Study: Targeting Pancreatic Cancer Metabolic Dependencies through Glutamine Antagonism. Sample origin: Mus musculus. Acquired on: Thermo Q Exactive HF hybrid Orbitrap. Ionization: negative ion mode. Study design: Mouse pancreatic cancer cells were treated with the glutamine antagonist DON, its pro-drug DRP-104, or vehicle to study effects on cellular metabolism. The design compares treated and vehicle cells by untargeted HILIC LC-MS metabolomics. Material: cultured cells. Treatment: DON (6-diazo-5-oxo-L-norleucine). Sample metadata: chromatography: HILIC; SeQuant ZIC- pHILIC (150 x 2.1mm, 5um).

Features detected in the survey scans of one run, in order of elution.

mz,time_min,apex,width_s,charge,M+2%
508.9850,12.72,5.3e4,10,-,-
98.9724,12.72,4.9e4,12,-,-
122.0213,12.72,4.7e4,8,-,-
422.9000,12.72,4.6e4,10,-,-
347.0386,12.72,4.0e4,16,-,-
121.9786,12.72,3.6e4,10,-,-
317.0268,12.72,3.0e4,10,-,-
126.9037,12.74,8.3e4,11,-,-
121.9999,12.74,6.3e4,7,-,-
78.0679,12.74,4.1e4,21,-,-
117.0414,12.74,3.2e4,10,-,-
380.0775,12.74,3.1e4,15,-,-
121.9782,12.74,2.9e4,6,-,-
78.0925,12.74,2.8e4,8,-,-
168.9505,12.76,1.1e5,12,-,-
94.9628,12.76,9.9e4,8,-,-
78.9453,12.76,9.5e4,17,-,-
78.0911,12.76,4.8e4,5,-,-
78.0798,12.76,4.6e4,9,-,-
247.9668,12.76,4.4e4,17,-,-
399.0451,12.78,9.8e4,13,-,-
384.9112,12.78,4.6e4,15,-,-
91.0050,12.78,3.8e4,13,-,-
253.0491,12.78,3.7e4,13,-,-
212.9536,12.78,3.0e4,9,-,-
234.9127,12.78,2.8e4,22,-,-
96.9853,12.80,1.8e5,12,-,-
476.0728,12.80,1.5e5,17,1,-
169.0288,12.80,7.3e4,8,-,-
78.9703,12.80,7.2e4,22,-,-
402.9215,12.80,6.0e4,16,-,-
326.9414,12.80,3.3e4,18,-,-
458.9752,12.80,2.9e4,13,-,-
112.9846,12.80,2.8e4,27,-,-
274.1037,12.82,4.5e4,17,-,-
78.0902,12.82,3.3e4,8,-,-
96.9508,12.85,1.4e5,9,-,-
450.1007,12.85,1.3e5,10,1,-
166.0142,12.85,3.0e4,14,-,-
171.0403,12.87,1.0e5,10,-,-
121.9974,12.87,4.6e4,9,-,-
161.0449,12.87,3.4e4,32,-,-
121.9754,12.87,3.1e4,17,-,-
139.0058,12.89,2.1e5,35,-,-
138.9788,12.89,5.3e4,7,-,-
175.0237,12.89,2.8e4,32,-,-
231.0267,12.91,1.6e5,11,-,-
185.0559,12.91,8.2e4,9,-,-
536.0945,12.93,3.8e4,12,-,-
384.9655,12.96,1.3e5,13,-,-
94.9960,12.96,1.1e5,25,-,-
136.8616,12.96,7.3e4,21,-,-
132.0291,12.96,7.3e4,13,-,-
232.9238,12.96,6.9e4,15,-,-
146.0451,12.96,4.0e4,18,-,-
173.9570,12.96,3.9e4,12,-,-
306.1723,12.96,3.1e4,16,-,-
76.9809,12.96,2.8e4,25,-,-
95.9788,12.98,1.7e5,73,-,-
94.9631,12.98,8.4e4,8,-,-
208.9338,12.98,6.2e4,13,-,-
173.9565,12.98,5.1e4,16,-,-
91.0365,12.98,3.8e4,35,-,-
163.0727,12.98,3.5e4,25,-,-
78.0790,12.98,3.1e4,9,-,-
162.9589,12.98,3.0e4,21,-,-
210.9308,12.98,2.8e4,13,-,-
166.0917,12.98,2.7e4,25,-,-
94.9966,13.00,9.9e4,11,-,-
138.9790,13.00,5.7e4,16,-,-
174.9542,13.00,3.0e4,15,-,-
126.9037,13.02,8.8e4,27,-,-
195.0503,13.02,3.9e4,22,-,-
328.0575,13.02,3.7e4,25,-,-
96.9758,13.04,9.7e4,23,-,-
91.0054,13.04,3.8e4,13,-,-
167.0572,13.04,3.2e4,17,-,-
175.0244,13.04,2.7e4,24,-,-
114.9350,13.06,1.7e5,56,-,-
94.9626,13.06,1.0e5,27,-,-
228.9483,13.06,5.3e4,15,-,-
172.0242,13.06,4.8e4,47,-,-
111.0076,13.06,3.7e4,80,-,-
193.0345,13.06,3.7e4,17,-,-
169.0976,13.06,3.3e4,27,-,-
166.0149,13.06,3.1e4,16,-,-
194.9390,13.06,3.0e4,20,-,-
177.0400,13.06,3.0e4,13,-,-
231.0152,13.06,2.9e4,25,-,-
76.9566,13.06,2.7e4,20,-,-
191.0189,13.11,1.6e5,68,-,-
214.8319,13.11,1.0e5,309,-,-
219.0615,13.11,8.7e4,9,-,-
165.9782,13.11,4.2e4,38,-,-
150.0300,13.11,4.1e4,9,-,-
82.9529,13.11,4.0e4,35,-,-
530.1709,13.11,3.7e4,12,-,-
146.0162,13.11,3.0e4,9,-,-
377.0221,13.13,6.9e4,8,-,-
78.0680,13.13,6.7e4,11,-,-
121.9769,13.13,6.1e4,7,-,-
78.0909,13.13,5.5e4,5,-,-
336.9995,13.13,2.9e4,8,-,-
515.0089,13.13,2.8e4,8,-,-
334.9240,13.13,2.7e4,11,-,-
459.0299,13.15,1.0e5,22,-,-
322.0439,13.15,1.0e5,12,1,-
122.0222,13.15,4.9e4,7,-,-
689.1051,13.15,4.8e4,7,-,-
93.0176,13.15,4.6e4,16,-,-
331.2074,13.15,4.5e4,10,-,-
334.5010,13.15,3.7e4,10,-,-
331.6264,13.15,3.7e4,9,-,-
437.0317,13.15,3.3e4,10,-,-
171.0056,13.15,3.2e4,15,-,-
453.0164,13.18,1.0e5,8,1,-
489.0400,13.18,9.7e4,7,-,-
122.0009,13.18,9.4e4,8,-,-
503.0558,13.18,8.2e4,7,-,-
241.0109,13.18,7.5e4,14,-,-
96.9584,13.18,5.1e4,9,-,-
411.0350,13.18,4.4e4,8,-,-
152.9946,13.18,3.3e4,11,-,-
336.9983,13.18,3.2e4,8,-,-
331.7434,13.18,2.7e4,7,-,-
454.9799,13.20,1.6e5,6,-,-
234.9128,13.20,7.1e4,7,-,-
78.0910,13.20,6.8e4,7,-,-
386.9544,13.20,6.3e4,7,-,-
509.0116,13.20,6.3e4,6,-,-
472.9918,13.20,5.5e4,4,-,-
416.9654,13.20,4.8e4,7,-,-
429.0192,13.20,4.4e4,8,-,-
350.9329,13.20,3.6e4,7,-,-
157.1226,13.20,3.6e4,20,-,-
431.0253,13.20,3.5e4,10,-,-
91.0370,13.20,3.3e4,25,-,-
252.9234,13.20,3.2e4,10,-,-
314.8792,13.23,1.6e5,5,1,-
96.9848,13.23,1.1e5,7,-,-
519.0501,13.23,4.7e4,8,-,-
550.9941,13.23,4.3e4,5,-,-
216.8295,13.23,4.1e4,24,-,-
78.1018,13.23,3.0e4,14,-,-
78.9701,13.25,1.9e5,4,-,-
552.9568,13.25,1.4e5,11,-,-
431.0349,13.25,1.1e5,8,-,-
394.8451,13.25,9.7e4,79,-,-
78.0791,13.25,7.5e4,6,-,-
103.0023,13.25,6.9e4,10,-,-
135.9435,13.25,5.0e4,33,-,-
529.0116,13.25,3.5e4,8,-,-
118.9501,13.25,3.2e4,7,-,-
448.9105,13.25,2.7e4,9,-,-
121.9747,13.27,8.1e4,7,-,-
78.0669,13.27,6.4e4,8,-,-
121.9976,13.29,1.2e5,5,-,-
122.0204,13.29,9.3e4,8,-,-
78.0908,13.29,5.7e4,4,-,-
137.9390,13.29,3.2e4,5,-,-
122.0155,13.29,3.0e4,29,-,-
316.8680,13.31,1.0e5,21,-,-
121.9759,13.31,9.7e4,8,-,-
78.0791,13.31,9.4e4,12,-,-
487.9856,13.31,7.1e4,7,-,-
380.9437,13.31,5.3e4,24,-,-
78.1015,13.31,3.8e4,9,-,-
78.0553,13.31,3.3e4,15,-,-
204.9897,13.31,3.2e4,7,-,-
112.0501,13.31,2.7e4,69,-,-
121.9984,13.34,1.5e5,8,-,-
78.0677,13.34,1.0e5,9,-,-
78.0903,13.34,9.3e4,8,-,-
78.0792,13.34,7.5e4,12,-,-
96.7429,13.34,4.5e4,15,-,-
416.8497,13.34,4.1e4,19,-,-
97.1946,13.34,4.1e4,21,-,-
336.8755,13.34,3.5e4,31,-,-
121.9542,13.34,2.9e4,19,-,-
390.8991,13.36,1.5e5,21,-,-
122.0207,13.36,9.6e4,9,-,-
610.7972,13.36,9.5e4,20,-,-
652.7540,13.36,4.9e4,21,-,-
175.9455,13.36,3.0e4,9,-,-
388.8891,13.36,2.9e4,18,-,-
121.9768,13.38,8.7e4,16,-,-
488.8752,13.38,5.5e4,13,-,-
298.8571,13.38,4.4e4,16,-,-
167.0007,13.38,3.3e4,8,-,-
78.0555,13.38,3.3e4,16,-,-
78.0769,13.38,2.9e4,17,-,-
122.0433,13.38,2.7e4,5,-,-
416.8410,13.40,3.6e4,22,-,-
78.0565,13.40,3.4e4,18,-,-
78.1017,13.40,2.9e4,12,-,-
327.0612,13.40,2.9e4,22,-,-
336.8836,13.40,2.7e4,22,-,-
121.9990,13.42,1.3e5,18,-,-
415.8435,13.42,7.7e4,20,-,-
534.8027,13.42,7.6e4,25,-,-
478.9197,13.42,6.8e4,23,-,-
487.9895,13.42,4.8e4,9,-,-
157.1221,13.42,4.3e4,21,-,-
296.8939,13.42,3.6e4,15,-,-
122.0083,13.42,3.3e4,25,-,-
294.9266,13.42,3.1e4,16,-,-
378.0965,13.42,2.8e4,18,-,-
436.8263,13.45,9.6e4,26,-,-
554.7765,13.45,5.0e4,20,-,-
259.0963,13.45,4.2e4,26,-,-
423.1599,13.45,4.1e4,32,-,-
78.0921,13.47,9.5e4,8,-,-
121.9787,13.47,7.5e4,8,-,-
196.8939,13.47,4.3e4,57,-,-
122.0061,13.47,3.7e4,26,-,-
78.1026,13.47,3.4e4,15,-,-
96.6768,13.47,3.1e4,9,-,-
514.8175,13.47,2.8e4,16,-,-
118.9503,13.49,5.9e4,19,-,-
179.0998,13.49,4.6e4,9,-,-
115.0254,13.49,4.3e4,9,-,-
122.0173,13.49,4.2e4,17,-,-
261.0257,13.49,3.6e4,28,-,-
130.0863,13.49,3.6e4,30,-,-
122.0438,13.49,3.3e4,37,-,-
230.9902,13.49,2.7e4,14,-,-
122.0223,13.51,1.1e5,14,-,-
78.0804,13.51,9.6e4,10,-,-
325.1833,13.51,8.7e4,93,-,-
168.9494,13.51,8.3e4,13,-,-
487.9971,13.51,7.7e4,14,-,-
277.0323,13.51,4.9e4,13,-,-
78.0573,13.51,4.0e4,5,-,-
78.0860,13.51,3.5e4,23,-,-
112.9842,13.51,3.4e4,33,-,-
121.9812,13.51,3.3e4,23,-,-
199.0002,13.51,3.2e4,12,-,-
118.0499,13.51,2.9e4,21,-,-
161.0445,13.53,1.8e5,14,-,-
412.8808,13.53,1.4e5,29,-,-
87.0074,13.53,1.1e5,16,-,-
121.9772,13.53,9.4e4,18,-,-
122.0212,13.53,7.9e4,6,-,-
339.1988,13.53,7.4e4,60,-,-
321.0626,13.53,6.1e4,8,-,-
194.8682,13.53,5.1e4,22,-,-
165.9781,13.53,5.0e4,55,-,-
135.9442,13.53,4.9e4,21,-,-
207.8291,13.53,4.6e4,44,-,-
78.0828,13.53,4.4e4,13,-,-
121.9940,13.53,4.3e4,22,-,-
398.8849,13.53,4.3e4,22,-,-
78.0878,13.53,4.1e4,8,-,-
237.9013,13.53,4.1e4,66,-,-
78.0715,13.53,3.9e4,13,-,-
254.9358,13.53,3.8e4,17,-,-
117.0179,13.53,3.7e4,25,-,-
266.0874,13.53,3.7e4,15,-,-
78.0943,13.53,3.5e4,15,-,-
78.0655,13.53,3.4e4,25,-,-
101.0233,13.53,3.3e4,17,-,-
272.9467,13.53,3.3e4,21,-,-
93.0333,13.53,3.2e4,17,-,-
299.0138,13.53,3.2e4,11,-,-
121.9833,13.53,3.1e4,22,-,-
409.1443,13.53,3.1e4,14,-,-
425.0380,13.53,3.0e4,13,-,-
121.9554,13.53,2.9e4,31,-,-
510.8573,13.53,2.9e4,26,-,-
508.9308,13.53,2.8e4,9,-,-
122.0003,13.55,1.5e5,10,-,-
238.9759,13.55,1.2e5,10,-,-
308.0565,13.55,1.1e5,54,-,-
78.0690,13.55,1.0e5,12,-,-
474.8109,13.55,9.3e4,30,-,-
429.0191,13.55,6.5e4,10,-,-
275.0206,13.55,6.0e4,9,-,-
335.8783,13.55,5.1e4,31,-,-
72.9919,13.55,3.7e4,18,-,-
78.0571,13.55,3.6e4,8,-,-
133.3766,13.55,3.0e4,14,-,-
132.6510,13.55,3.0e4,12,-,-
237.9798,13.55,2.8e4,10,-,-
122.0009,13.57,1.0e5,5,-,-
121.9776,13.57,9.4e4,12,-,-
78.0913,13.57,8.7e4,8,-,-
376.8350,13.57,3.3e4,29,-,-
181.0135,13.57,3.3e4,9,-,-
166.9746,13.57,3.1e4,13,-,-
122.0109,13.57,3.0e4,13,-,-
166.9736,13.57,2.9e4,11,-,-
338.9874,13.59,1.2e5,12,-,-
387.0086,13.59,1.0e5,15,-,-
181.0594,13.59,2.9e4,5,-,-
459.0301,13.59,2.8e4,11,-,-
78.0797,13.62,9.1e4,17,-,-
78.0682,13.62,7.1e4,17,-,-
78.0906,13.62,6.7e4,5,-,-
454.8371,13.62,4.4e4,21,-,-
78.0852,13.62,3.2e4,17,-,-
122.0209,13.64,6.8e4,9,-,-
150.9787,13.64,6.5e4,13,-,-
238.8984,13.64,2.9e4,22,-,-
78.9458,13.66,1.6e5,9,-,-
78.0800,13.66,7.4e4,9,-,-
326.9334,13.66,4.6e4,17,-,-
534.8046,13.66,4.3e4,9,-,-
246.9671,13.66,3.1e4,21,-,-
122.0014,13.68,7.7e4,5,-,-
311.1678,13.68,7.0e4,95,-,-
241.0110,13.68,6.0e4,17,-,-
203.0664,13.68,6.0e4,16,-,-
308.9228,13.68,4.9e4,19,-,-
434.8625,13.68,4.2e4,47,-,-
165.0182,13.70,1.1e5,12,-,-
121.0282,13.70,5.5e4,24,-,-
114.9005,13.70,4.7e4,31,-,-
423.1608,13.70,3.2e4,15,-,-
437.1755,13.70,3.1e4,53,-,-
78.0687,13.73,6.1e4,8,-,-
78.1027,13.73,2.7e4,12,-,-
453.0185,13.75,3.2e4,18,-,-
323.0275,13.77,7.1e4,23,-,-
78.0698,13.77,4.8e4,6,-,-
663.0225,13.77,2.8e4,17,-,-
78.0802,13.79,5.4e4,6,-,-
111.0187,13.79,4.8e4,15,-,-
134.8634,13.79,3.8e4,22,-,-
303.2321,13.79,3.2e4,61,-,-
686.9667,13.79,3.0e4,16,-,-
568.2362,13.79,2.7e4,15,-,-
165.0183,13.81,1.4e5,17,1,-
132.8666,13.81,1.3e5,19,-,-
685.0045,13.81,8.2e4,15,-,-
78.0800,13.81,6.1e4,16,-,-
282.5213,13.81,5.5e4,16,2,-
565.8034,13.81,5.0e4,11,-,-
91.0050,13.81,4.7e4,14,-,-
122.0013,13.83,8.2e4,10,-,-
134.8642,13.83,6.3e4,10,-,-
94.9966,13.83,5.2e4,10,-,-
75.0076,13.83,4.5e4,83,-,-
568.0530,13.85,8.3e4,16,1,-
587.0277,13.85,6.5e4,16,1,-
643.0236,13.85,3.5e4,14,-,-
78.9708,13.87,1.6e5,17,-,-
212.8339,13.87,1.1e5,349,-,-
265.1471,13.87,8.6e4,97,-,-
78.0913,13.87,6.4e4,23,-,-
114.0548,13.87,5.3e4,57,-,-
136.9900,13.87,3.2e4,55,-,-
392.8663,13.87,3.0e4,5,-,-
122.0233,13.89,6.6e4,5,-,-
487.9992,13.89,4.3e4,8,-,-
566.2933,13.89,4.1e4,18,-,-
94.9961,13.91,7.5e4,9,-,-
403.1387,13.91,6.1e4,19,-,-
122.0226,13.91,5.7e4,23,-,-
78.0919,13.91,5.0e4,9,-,-
91.0365,13.91,4.4e4,9,-,-
78.1031,13.91,2.8e4,41,-,-
121.9779,13.93,6.2e4,20,-,-
176.8934,13.93,3.9e4,20,-,-
565.2835,13.96,5.2e4,10,-,-
121.9968,13.96,3.4e4,12,-,-
78.0789,13.96,3.2e4,6,-,-
78.0664,13.96,2.7e4,14,-,-
78.9453,13.98,1.8e5,15,-,-
392.8717,13.98,1.7e5,15,-,-
402.8498,13.98,8.0e4,9,-,-
393.1467,13.98,6.6e4,4,-,-
91.0050,13.98,4.2e4,17,-,-
91.0373,13.98,2.9e4,15,-,-
80.9639,14.00,1.5e5,126,-,-
189.0508,14.00,1.2e5,13,-,-
500.9705,14.00,5.2e4,14,-,-
121.9984,14.02,8.4e4,9,-,-
78.0684,14.02,5.7e4,21,-,-
542.9264,14.02,5.1e4,18,-,-
460.0263,14.02,4.4e4,14,-,-
180.5208,14.02,3.9e4,12,-,-
532.9418,14.04,1.5e5,17,1,-
512.9680,14.04,6.8e4,18,-,-
78.0797,14.04,5.2e4,5,-,-
91.0366,14.04,4.3e4,23,-,-
158.9244,14.07,9.5e4,33,-,-
313.0432,14.07,9.3e4,19,1,-
122.0002,14.07,7.9e4,5,-,-
319.0427,14.07,7.0e4,45,-,-
490.9860,14.09,9.0e4,17,-,-
121.9755,14.09,5.3e4,9,-,-
78.0791,14.09,4.2e4,6,-,-
480.9705,14.09,3.7e4,19,-,-
101.0230,14.09,2.9e4,27,-,-
114.9350,14.11,1.8e5,17,-,-
470.9861,14.11,1.5e5,17,1,-
78.9450,14.11,1.3e5,9,-,-
402.8455,14.11,5.8e4,10,-,-
452.9759,14.11,5.0e4,17,-,-
414.9909,14.11,3.8e4,16,-,-
